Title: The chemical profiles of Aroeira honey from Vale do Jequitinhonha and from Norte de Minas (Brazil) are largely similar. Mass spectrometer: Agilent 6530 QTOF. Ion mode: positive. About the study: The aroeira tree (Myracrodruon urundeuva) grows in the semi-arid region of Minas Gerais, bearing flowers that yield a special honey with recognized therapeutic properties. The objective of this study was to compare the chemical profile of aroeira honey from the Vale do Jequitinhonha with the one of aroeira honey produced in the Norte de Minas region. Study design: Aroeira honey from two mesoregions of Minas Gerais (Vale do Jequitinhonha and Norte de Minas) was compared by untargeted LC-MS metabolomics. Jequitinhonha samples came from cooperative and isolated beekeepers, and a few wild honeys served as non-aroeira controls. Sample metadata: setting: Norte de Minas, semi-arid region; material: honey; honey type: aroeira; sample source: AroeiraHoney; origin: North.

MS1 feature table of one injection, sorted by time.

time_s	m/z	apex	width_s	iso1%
270	218.931	1.1e3	6	-
271	234.150	1.5e3	5	-
271	393.298	1.1e3	15	-
272	138.964	2.8e3	83	-
272	113.060	1.1e3	3	-
272	167.033	1.0e3	8	-
272	297.238	1.0e3	9	-
273	124.039	1.1e3	11	-
274	125.927	9.9e2	24	-
275	110.008	1.4e3	12	-
275	120.909	9.9e2	8	-
276	122.054	1.2e3	12	-
276	381.098	1.1e3	3	-
276	154.976	9.9e2	12	-
277	255.267	1.0e3	5	-
277	129.103	1.0e3	6	-
277	419.316	9.3e2	19	-
277	175.920	1.4e3	16	-
278	366.113	1.5e3	13	-
278	137.964	1.2e3	21	-
278	174.991	1.2e3	8	-
278	126.969	1.0e3	6	-
279	328.133	1.3e3	10	-
279	134.942	1.1e3	11	-
279	445.796	9.6e2	13	-
279	316.999	9.5e2	6	-
279	234.149	1.9e3	19	-
279	219.047	1.3e3	10	-
279	223.062	9.6e2	14	-
281	329.171	1.3e3	31	-
281	106.971	1.1e3	7	-
281	180.977	1.0e3	4	-
281	119.035	9.5e2	10	-
282	193.929	1.6e3	7	-
283	141.003	1.6e3	27	-
284	254.994	1.1e3	4	-
284	301.187	1.1e3	4	-
285	122.967	1.7e3	59	-
286	316.139	1.2e3	5	-
286	124.965	9.7e2	4	-
286	297.241	1.3e3	6	-
286	174.992	1.2e3	11	-
286	278.148	1.1e3	8	-
287	126.967	1.1e3	20	-
288	240.941	2.4e3	5	-
288	316.992	1.0e3	6	-
288	248.150	2.3e3	33	-
288	102.944	1.2e3	24	-
288	108.958	1.0e3	5	-
289	278.152	1.4e3	4	-
289	233.134	9.7e2	4	-
289	328.129	3.4e3	25	-
289	193.927	1.1e3	5	-
290	116.931	1.5e3	35	-
290	298.129	2.7e3	23	-
290	279.159	1.5e3	18	-
290	316.134	1.2e3	6	-
291	382.149	1.4e3	12	-
291	141.958	1.2e3	27	-
291	198.931	1.0e3	52	-
291	216.120	1.0e3	3	-
291	121.029	2.4e3	8	-
291	237.087	2.0e3	7	-
291	102.128	1.1e3	3	-
291	219.048	1.1e3	38	-
291	316.998	1.0e3	4	-
291	342.157	9.9e2	5	-
291	233.140	9.6e2	5	-
292	344.188	2.0e3	6	-
292	309.119	1.8e3	18	-
292	179.070	1.0e3	13	-
292	141.004	1.2e3	7	-
293	367.118	1.1e3	27	-
293	161.064	2.2e3	13	-
293	175.920	1.1e3	16	-
293	114.066	1.0e3	30	-
294	346.140	1.8e3	25	-
294	276.193	1.5e3	4	-
294	414.266	1.2e3	6	-
295	109.102	9.5e2	6	-
296	241.942	1.8e3	10	-
296	148.076	1.2e3	6	-
296	120.050	1.2e3	3	-
296	132.102	1.8e3	7	-
297	300.145	2.8e3	35	-
297	216.123	1.1e3	20	-
297	283.137	1.0e3	9	-
298	425.195	1.6e3	6	-
298	141.004	1.2e3	5	-
298	114.065	9.9e2	14	-
299	148.047	1.4e3	6	-
299	330.090	1.2e3	12	-
299	107.049	2.2e3	8	-
299	118.065	2.0e3	8	-
299	311.115	1.5e3	5	-
300	149.062	1.2e3	12	-
300	220.029	1.1e3	7	-
300	297.242	9.8e2	5	-
300	137.060	3.2e3	7	-
300	365.106	1.9e3	15	-
